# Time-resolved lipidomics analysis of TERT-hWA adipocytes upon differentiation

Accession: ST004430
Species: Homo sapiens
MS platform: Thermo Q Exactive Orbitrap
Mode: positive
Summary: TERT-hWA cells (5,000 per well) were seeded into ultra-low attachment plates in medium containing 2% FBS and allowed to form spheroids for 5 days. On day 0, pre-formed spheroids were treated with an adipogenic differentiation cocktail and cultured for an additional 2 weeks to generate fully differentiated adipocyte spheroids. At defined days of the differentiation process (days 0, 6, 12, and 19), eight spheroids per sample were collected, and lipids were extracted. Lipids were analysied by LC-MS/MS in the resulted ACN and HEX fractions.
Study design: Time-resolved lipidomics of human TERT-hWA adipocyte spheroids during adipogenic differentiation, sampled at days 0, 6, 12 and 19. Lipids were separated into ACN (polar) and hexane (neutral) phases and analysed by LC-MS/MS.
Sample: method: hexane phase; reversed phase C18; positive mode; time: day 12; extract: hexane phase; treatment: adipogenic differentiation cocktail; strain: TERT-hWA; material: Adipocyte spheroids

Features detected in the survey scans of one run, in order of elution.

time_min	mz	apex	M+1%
16.36	366.2643	5.0e4	-
16.36	762.8196	4.7e4	-
16.36	313.2356	4.6e4	-
16.41	819.6488	2.7e5	58
16.41	857.7205	9.4e4	-
16.41	881.7221	5.2e4	-
16.41	376.0604	4.8e4	-
16.45	864.7092	3.7e5	51
16.45	869.6646	2.7e5	57
16.45	558.8578	1.2e5	-
16.45	885.6384	1.0e5	-
16.45	536.8037	5.3e4	-
16.45	300.2170	4.4e4	-
16.45	270.9781	4.4e4	-
16.50	843.6487	9.6e4	-
16.50	261.1102	7.5e4	-
16.50	849.7551	7.4e4	-
16.50	874.7478	6.9e4	-
16.50	409.3724	5.5e4	-
16.50	880.7969	5.2e4	-
16.54	776.6777	2.5e5	50
16.54	281.1733	8.8e4	-
16.54	262.1653	5.5e4	-
16.54	851.7543	5.4e4	-
16.54	285.2984	4.7e4	-
16.59	781.6331	1.4e5	49
16.59	383.3314	1.3e5	-
16.59	911.7090	1.1e5	-
16.59	855.7057	7.8e4	-
16.59	422.3269	7.6e4	-
16.59	363.9301	7.2e4	-
16.63	771.5921	7.6e4	-
16.63	313.1622	5.4e4	-
16.63	538.8008	4.8e4	-
16.68	835.6233	9.2e4	-
16.68	554.4636	6.7e4	-
16.68	402.8249	5.7e4	-
16.68	468.8156	5.3e4	-
16.72	255.0590	2.0e5	-
16.72	342.8690	1.7e5	-
16.72	920.3130	1.7e5	87
16.72	672.6279	1.3e5	-
16.72	567.3221	7.4e4	-
16.72	310.9132	5.2e4	-
16.72	896.7998	4.9e4	-
16.76	556.8608	3.2e5	-
16.76	737.5752	1.9e5	-
16.76	732.6175	1.8e5	-
16.76	650.6461	1.2e5	-
16.76	919.7374	8.0e4	-
16.76	348.9905	6.5e4	-
16.76	269.1365	5.0e4	-
16.76	442.3032	4.8e4	-
16.81	698.6305	2.4e5	44
16.81	913.7264	1.7e5	64
16.81	886.6977	1.6e5	-
16.81	703.5859	1.5e5	-
16.81	490.8700	1.4e5	-
16.81	384.2080	6.2e4	-
16.81	335.1750	5.0e4	-
16.85	755.6174	2.6e5	52
16.85	861.6386	2.0e5	-
16.85	546.8320	1.5e5	-
16.85	350.9875	5.9e4	-
16.85	349.0605	5.1e4	-
16.85	285.2428	4.7e4	-
16.90	887.7101	3.8e5	48
16.90	836.6568	2.8e5	63
16.90	626.8452	8.9e4	-
16.90	286.9075	7.8e4	-
16.90	261.2428	6.7e4	-
16.90	299.1469	5.8e4	-
16.90	311.2564	5.4e4	-
16.90	265.1803	5.0e4	-
16.95	1055.2996	3.6e5	84
16.95	1054.2981	3.3e5	-
16.95	940.6826	2.7e5	62
16.95	849.7544	1.1e5	-
16.95	699.5969	7.9e4	-
16.95	431.9179	7.4e4	-
16.95	575.5051	6.2e4	-
16.99	1010.7605	3.0e5	66
16.99	844.7061	2.4e5	-
16.99	996.7456	2.0e5	78
16.99	909.6382	9.2e4	-
17.03	999.6090	1.4e5	-
17.03	922.8391	8.0e4	-
17.03	736.5425	5.6e4	-
17.03	366.2641	5.3e4	-
17.08	832.7402	3.7e5	50
17.08	846.7558	3.7e5	54
17.08	519.4411	3.1e5	33
17.08	918.8119	2.8e5	63
17.08	906.7762	1.7e5	43
17.08	853.6093	1.5e5	78
17.08	547.4731	1.4e5	-
17.08	299.2583	8.2e4	-
17.08	552.1975	7.1e4	-
17.08	318.1911	7.0e4	-
17.08	499.9054	6.8e4	-
